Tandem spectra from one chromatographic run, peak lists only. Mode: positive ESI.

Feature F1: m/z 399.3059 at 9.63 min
<10%: [283.1584,339.1603,287.2804]
10-50%: [337.1150,397.3701,358.9200,188.0801,271.0836,233.0709]
>50%: [399.3110]

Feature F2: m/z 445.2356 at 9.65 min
10-50%: [408.1704,389.1651,443.3624,333.1094,260.0273,346.1561,269.1111]
>50%: [443.3282,315.0974,86.1054]

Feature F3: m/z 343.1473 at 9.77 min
<10%: [105.0349,215.1135]
10-50%: [164.0804,119.0639,327.1910,341.2586,187.0344,265.1703,106.0538]
>50%: [163.0754]

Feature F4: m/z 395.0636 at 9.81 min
10-50%: [195.1229,149.0225,167.0348,327.1461,177.1645,182.9986,370.0043,378.3165,338.0922]
>50%: [337.1034]

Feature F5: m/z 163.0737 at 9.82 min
<10%: [105.0257]
>50%: [163.0739]

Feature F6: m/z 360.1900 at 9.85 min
<10%: [313.2124,358.2290,343.1507]
10-50%: [231.1325,164.0607,190.9000,165.0808,105.0316]
>50%: [163.0768]

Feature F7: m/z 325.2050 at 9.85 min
10-50%: [95.0786,323.2331]
>50%: [225.1642,268.1688]

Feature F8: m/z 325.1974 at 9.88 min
10-50%: [256.8607]
>50%: [211.8764,284.8729,309.2066]

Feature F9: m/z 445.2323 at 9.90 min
10-50%: [259.0344,443.2960,443.2707,102.0537,261.1135,315.0952,275.1207,333.0900,197.0762]
>50%: [443.3322]

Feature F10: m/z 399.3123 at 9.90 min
<10%: [397.1333,338.0239,375.3411,233.0725]
10-50%: [255.2049,397.4032,295.1530,397.3188,175.0230]
>50%: [399.3086]

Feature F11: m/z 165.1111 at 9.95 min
<10%: [148.0531,107.0501,150.9590]
10-50%: [125.0743,148.0886]
>50%: [165.1115]

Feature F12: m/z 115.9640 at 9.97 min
10-50%: [94.9431]
>50%: [115.9654]

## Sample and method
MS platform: maXis
This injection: run type: blank; method: reverse phase C18, positive ESI, maXis II
Dataset: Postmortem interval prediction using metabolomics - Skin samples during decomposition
